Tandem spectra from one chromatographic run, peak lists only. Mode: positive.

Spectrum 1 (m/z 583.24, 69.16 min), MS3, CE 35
269.1823:11 270.9580:7 283.1315:11 297.1227:12 313.1232:6 418.4329:6 458.2625:78 459.0413:20 539.5128:6 565.3418:100

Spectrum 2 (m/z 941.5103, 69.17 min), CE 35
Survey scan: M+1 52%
339.1093:18 439.4555:86 582.1855:23 597.2352:72 615.0538:61 779.2431:29 795.2186:100 894.6351:20 922.6573:18 923.6500:17

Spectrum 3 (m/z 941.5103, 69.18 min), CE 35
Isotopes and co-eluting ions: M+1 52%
598.0309:81 734.0759:40 781.4228:54 788.6653:93 796.6713:100 875.0416:66

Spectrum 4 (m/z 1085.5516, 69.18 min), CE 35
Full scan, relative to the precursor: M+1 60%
523.9957:10 967.7517:50 1067.7982:100

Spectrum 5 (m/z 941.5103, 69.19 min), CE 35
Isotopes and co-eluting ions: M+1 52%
441.1393:80 797.3916:100

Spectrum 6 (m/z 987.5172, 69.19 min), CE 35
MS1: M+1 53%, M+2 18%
383.3181:100 437.5255:97 611.2427:55 631.5728:35 795.5154:67 819.3689:30 841.8165:34 899.9058:42 944.3127:26 950.5181:58

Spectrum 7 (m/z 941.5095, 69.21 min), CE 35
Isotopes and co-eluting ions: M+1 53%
439.4391:13 454.2695:18 580.7629:9 583.2773:18 597.3657:100 615.2814:7 721.4234:9 765.0636:16 795.2547:74 829.3265:12

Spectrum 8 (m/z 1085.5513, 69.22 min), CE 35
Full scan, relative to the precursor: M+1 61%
311.0193:32 472.4139:20 641.2239:20 915.7523:16 1007.9233:18 1026.0289:39 1053.5791:20 1055.9235:61 1068.1111:100

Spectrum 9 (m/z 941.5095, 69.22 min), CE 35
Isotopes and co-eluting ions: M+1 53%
473.1905:37 580.3498:36 581.6437:67 598.3671:77 617.0700:81 658.9442:100 770.7552:71 797.1942:83 888.2988:48 911.4086:32

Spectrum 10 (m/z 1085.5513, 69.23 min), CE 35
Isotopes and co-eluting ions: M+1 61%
643.1152:49 655.1429:100 687.1581:72 1015.4514:58

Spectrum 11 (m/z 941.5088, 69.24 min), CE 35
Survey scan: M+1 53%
309.2096:22 421.2969:39 439.2199:42 582.4931:30 597.2404:60 615.1763:58 632.9406:20 761.0380:25 795.2823:100 854.4141:17

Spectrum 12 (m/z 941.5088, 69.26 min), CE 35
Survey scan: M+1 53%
266.2897:29 304.3112:53 447.2747:27 613.3890:35 797.2220:100 824.0067:59 857.3539:49 892.8896:27 899.3233:71 925.2287:76

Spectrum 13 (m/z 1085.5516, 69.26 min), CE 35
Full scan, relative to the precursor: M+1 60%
341.5338:100

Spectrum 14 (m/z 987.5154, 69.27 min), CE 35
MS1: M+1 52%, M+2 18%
431.5904:35 642.4951:53 806.5775:100 928.8245:73

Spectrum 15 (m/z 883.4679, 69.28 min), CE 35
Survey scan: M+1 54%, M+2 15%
533.3793:8 595.2147:32 802.5217:52 809.4890:66 821.6424:100 865.0281:33

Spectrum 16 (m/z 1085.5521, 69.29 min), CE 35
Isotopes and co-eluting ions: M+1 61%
741.4409:17 750.8896:21 819.3668:73 839.4531:15 903.0614:44 1022.4355:100 1051.9724:64 1069.4738:31

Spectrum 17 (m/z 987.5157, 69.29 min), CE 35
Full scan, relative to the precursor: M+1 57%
342.3473:70 588.0029:18 611.1256:35 643.3975:73 651.1625:100 668.9775:75 806.2281:18 821.6276:44 843.9596:62 854.1150:69

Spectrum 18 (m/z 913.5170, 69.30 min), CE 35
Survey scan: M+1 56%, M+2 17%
276.1587:24 515.1995:53 601.1213:61 895.5794:100

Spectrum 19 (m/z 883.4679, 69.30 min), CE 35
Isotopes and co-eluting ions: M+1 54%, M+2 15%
328.2353:78 553.7085:65 722.2475:100 812.7102:70 866.3913:48

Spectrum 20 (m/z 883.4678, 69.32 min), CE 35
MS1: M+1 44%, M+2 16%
417.6577:61 422.3823:67 524.3042:73 580.3393:65 634.0455:59 699.6914:45 805.8491:47 828.6129:100 838.9711:46 844.7169:72

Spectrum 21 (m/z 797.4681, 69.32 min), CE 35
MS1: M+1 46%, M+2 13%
234.2326:9 406.2787:15 423.4014:48 441.3090:54 442.3647:83 581.2725:17 599.4971:100 600.4217:87 616.8599:18 617.8557:28

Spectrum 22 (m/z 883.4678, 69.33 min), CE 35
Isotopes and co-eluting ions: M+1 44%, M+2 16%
466.4853:41 599.0330:80 768.8070:50 848.4221:41 865.3187:41 865.9971:100

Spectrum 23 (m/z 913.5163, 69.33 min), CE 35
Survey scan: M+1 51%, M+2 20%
363.9995:100 593.4651:44 635.2079:22 761.4100:15

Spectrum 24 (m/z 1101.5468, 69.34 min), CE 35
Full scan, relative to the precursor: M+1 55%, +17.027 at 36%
643.3446:100 857.4708:62 955.2815:52 1005.2953:67

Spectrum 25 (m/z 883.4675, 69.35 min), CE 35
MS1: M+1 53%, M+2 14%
581.2645:42 607.3791:39 616.8805:55 655.2401:36 823.9924:52 839.8522:28 851.3116:59 861.6448:44 864.4421:100 865.2234:32

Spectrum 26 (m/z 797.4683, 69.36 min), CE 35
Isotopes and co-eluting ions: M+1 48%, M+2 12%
405.4460:17 423.3615:16 424.3992:47 441.4068:26 442.3514:43 582.3247:22 599.2144:27 600.3819:100 617.0654:18 618.2747:16

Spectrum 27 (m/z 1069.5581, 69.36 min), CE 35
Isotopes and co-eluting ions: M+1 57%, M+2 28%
350.1815:23 661.2474:14 836.5839:53 923.7316:100

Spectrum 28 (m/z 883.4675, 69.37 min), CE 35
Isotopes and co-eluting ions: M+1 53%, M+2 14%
733.6276:92 866.8704:100

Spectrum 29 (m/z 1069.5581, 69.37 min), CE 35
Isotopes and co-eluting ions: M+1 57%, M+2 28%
997.8457:100

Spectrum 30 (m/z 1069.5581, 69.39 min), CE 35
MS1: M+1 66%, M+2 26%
691.5832:100 840.3108:80 855.8175:44

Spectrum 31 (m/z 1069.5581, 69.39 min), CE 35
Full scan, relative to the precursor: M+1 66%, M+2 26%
379.6683:19 549.7488:66 785.7821:15 887.3634:100 898.7246:22 966.0471:81 1032.2795:14

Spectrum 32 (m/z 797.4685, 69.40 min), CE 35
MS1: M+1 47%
406.4562:10 423.4134:30 424.3585:40 441.2872:43 442.2733:63 581.2077:21 582.4564:14 599.2851:62 600.2623:100 618.1516:17

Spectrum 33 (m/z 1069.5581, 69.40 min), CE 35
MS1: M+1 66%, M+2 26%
781.3911:24 803.5293:78 876.5635:29 1053.2981:100 1056.7548:31

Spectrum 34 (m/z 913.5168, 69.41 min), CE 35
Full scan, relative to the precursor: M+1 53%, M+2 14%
570.8684:77 779.4072:55 815.6090:46 877.2906:71 894.6280:81 899.3047:100

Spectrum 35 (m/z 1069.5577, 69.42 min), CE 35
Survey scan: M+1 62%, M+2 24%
567.1353:22 665.0055:21 671.6230:42 815.7445:31 997.8390:100

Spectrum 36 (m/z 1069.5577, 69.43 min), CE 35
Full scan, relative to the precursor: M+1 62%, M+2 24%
336.7458:15 558.1426:25 845.1455:18 923.8693:91 983.7852:100 992.0217:17

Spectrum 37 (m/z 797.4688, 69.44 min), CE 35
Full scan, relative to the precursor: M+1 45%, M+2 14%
229.1253:7 405.3833:8 423.4667:56 441.2709:65 581.4292:23 599.2489:100 617.0753:17 634.9720:6

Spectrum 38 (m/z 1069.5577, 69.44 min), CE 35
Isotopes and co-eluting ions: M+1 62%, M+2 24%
987.8149:68 999.4390:21 1015.1770:100

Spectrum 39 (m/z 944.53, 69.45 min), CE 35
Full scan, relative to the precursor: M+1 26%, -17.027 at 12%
415.1271:93 545.4183:100 561.3323:54 581.4207:66 866.7676:96

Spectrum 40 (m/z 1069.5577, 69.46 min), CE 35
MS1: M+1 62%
785.8748:37 884.5349:34 1005.9720:100 1053.2440:93

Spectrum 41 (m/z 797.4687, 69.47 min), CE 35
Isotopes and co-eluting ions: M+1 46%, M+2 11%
423.2427:56 441.1544:55 581.2723:23 599.2300:100 617.3290:14

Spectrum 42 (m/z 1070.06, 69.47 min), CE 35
616.0688:27 667.3566:34 761.1015:100 965.2913:38

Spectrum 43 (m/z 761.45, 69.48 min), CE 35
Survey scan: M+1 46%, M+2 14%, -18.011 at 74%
346.3370:100 385.3453:47 433.6808:71 467.5643:35 594.9087:27 605.6163:49 673.2719:58 725.9128:65

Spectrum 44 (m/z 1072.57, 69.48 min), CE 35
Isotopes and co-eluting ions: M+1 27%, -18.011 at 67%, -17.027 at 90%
803.1370:100

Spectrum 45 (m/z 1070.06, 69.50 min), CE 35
422.5024:94 613.3335:100 653.9335:65 674.1136:91 693.5061:88 737.9119:83 742.9937:99 787.6254:60 911.4702:88

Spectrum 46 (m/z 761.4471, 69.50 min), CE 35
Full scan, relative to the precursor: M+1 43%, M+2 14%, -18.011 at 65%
705.3237:14 707.7223:19 724.3471:9 743.3017:80 744.3192:100

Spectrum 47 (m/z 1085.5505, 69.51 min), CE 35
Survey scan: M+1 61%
359.0880:42 1067.6011:100

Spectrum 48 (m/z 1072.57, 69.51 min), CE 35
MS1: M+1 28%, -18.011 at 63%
356.8779:61 389.6680:100 668.5311:23

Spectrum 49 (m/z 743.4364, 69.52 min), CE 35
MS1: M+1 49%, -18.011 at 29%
231.1510:15 362.0377:7 405.4594:16 567.5369:8 599.4628:100 623.4527:16 697.1815:23 725.0392:14

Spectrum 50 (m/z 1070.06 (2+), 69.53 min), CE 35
1741.7878:23 1891.7697:11 1916.4288:100 1926.4236:7 1935.7469:15 1957.6696:8 1966.0258:9 1986.3971:6 1988.1469:48 1993.3264:38

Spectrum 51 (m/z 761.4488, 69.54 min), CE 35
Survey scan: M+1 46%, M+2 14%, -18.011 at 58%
403.4256:42 571.2651:38 605.1951:64 697.5969:100 743.1182:38 744.2397:43

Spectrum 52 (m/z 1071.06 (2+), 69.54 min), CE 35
726.4421:8 1885.5331:10 1896.1337:12 1910.7257:37 1962.8153:52 1980.2092:33 1981.2014:31 1986.2574:100 1991.0953:64 1996.3917:12

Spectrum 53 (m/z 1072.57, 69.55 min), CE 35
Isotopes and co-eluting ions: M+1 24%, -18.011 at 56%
526.8059:100 874.7540:22

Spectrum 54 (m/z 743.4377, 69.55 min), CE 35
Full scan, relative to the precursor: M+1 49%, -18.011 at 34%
227.1603:35 380.1219:100 581.0760:85 599.4666:94 725.3132:74 726.7589:16

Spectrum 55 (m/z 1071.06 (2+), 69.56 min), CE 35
423.0125:11 1831.2931:10 1864.8007:19 1870.5001:9 1923.8738:10 1937.3112:11 1963.8243:9 1972.1527:23 1976.6229:100 1991.9972:31

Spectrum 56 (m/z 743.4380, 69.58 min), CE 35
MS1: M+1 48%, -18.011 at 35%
352.0254:13 473.4796:30 567.2614:17 598.8635:25 599.6086:100

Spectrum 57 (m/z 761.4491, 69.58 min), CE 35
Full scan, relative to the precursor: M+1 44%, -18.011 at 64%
259.0051:51 585.1307:100

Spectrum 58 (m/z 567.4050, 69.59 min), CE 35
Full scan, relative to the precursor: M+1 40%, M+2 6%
198.9083:9 288.9519:8 420.2964:15 423.3524:75 433.4775:8 479.4467:8 494.0195:9 524.3230:14 531.4920:29 549.4432:100

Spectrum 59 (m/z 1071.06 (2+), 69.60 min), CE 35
1786.9124:5 1904.0535:5 1957.1954:6 1962.9686:6 1980.0911:8 1982.1486:100 1983.2152:5

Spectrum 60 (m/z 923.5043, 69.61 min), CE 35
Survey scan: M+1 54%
632.9755:77 904.6953:100

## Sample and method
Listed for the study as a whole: food metagenome, blank sample
MS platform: LTQ-FT (Thermo Fisher Scientific)
Sample: organism: food metagenome; food: Tofu
Title: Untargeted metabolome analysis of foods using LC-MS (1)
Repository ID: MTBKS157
